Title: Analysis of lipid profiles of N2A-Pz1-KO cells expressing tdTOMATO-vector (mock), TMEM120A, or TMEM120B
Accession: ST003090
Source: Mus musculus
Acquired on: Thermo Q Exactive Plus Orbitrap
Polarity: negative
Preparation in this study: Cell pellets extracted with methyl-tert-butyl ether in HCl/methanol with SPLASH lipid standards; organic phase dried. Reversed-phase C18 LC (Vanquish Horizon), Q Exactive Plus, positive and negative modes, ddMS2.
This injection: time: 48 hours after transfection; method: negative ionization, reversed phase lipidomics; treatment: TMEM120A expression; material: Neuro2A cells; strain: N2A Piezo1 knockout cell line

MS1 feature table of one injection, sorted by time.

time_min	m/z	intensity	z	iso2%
8.91	973.557	5.5e4	-	-
8.92	309.145	1.1e5	-	-
8.92	696.273	1.1e5	-	-
8.92	1015.603	7.5e4	-	-
8.92	708.272	5.4e4	-	-
8.93	368.148	3.7e5	-	-
8.93	425.258	2.4e5	-	-
8.93	536.299	1.1e5	1	-
8.93	594.281	7.9e4	-	-
8.93	388.252	5.9e4	-	-
8.94	524.289	2.6e5	1	-
8.94	533.268	1.9e5	-	-
8.94	483.251	1.6e5	1	-
8.94	226.058	1.5e5	-	-
8.94	260.045	7.9e4	-	-
8.94	902.538	7.7e4	-	-
8.94	615.272	7.6e4	-	-
8.94	252.001	6.3e4	-	-
8.94	233.030	6.0e4	-	-
8.94	512.335	3.0e5	1	-
8.94	396.143	5.4e4	-	-
8.95	227.054	2.8e5	-	-
8.95	341.195	1.3e5	1	-
8.95	453.271	7.7e4	-	-
8.96	243.196	1.9e5	-	-
8.96	426.261	4.9e4	-	-
8.97	217.035	2.7e5	-	-
8.97	263.034	2.1e5	-	-
8.97	458.348	1.6e5	1	-
8.97	346.145	1.0e5	-	-
8.97	203.946	1.0e5	-	-
8.97	306.045	6.9e4	-	-
8.98	516.332	3.2e5	1	-
8.98	421.203	1.2e5	-	-
8.98	573.242	5.7e4	-	-
8.98	233.045	4.9e4	-	-
8.99	238.037	8.4e4	-	-
8.99	558.313	7.3e4	-	-
8.99	210.987	5.2e4	-	-
9.00	491.239	1.7e5	1	-
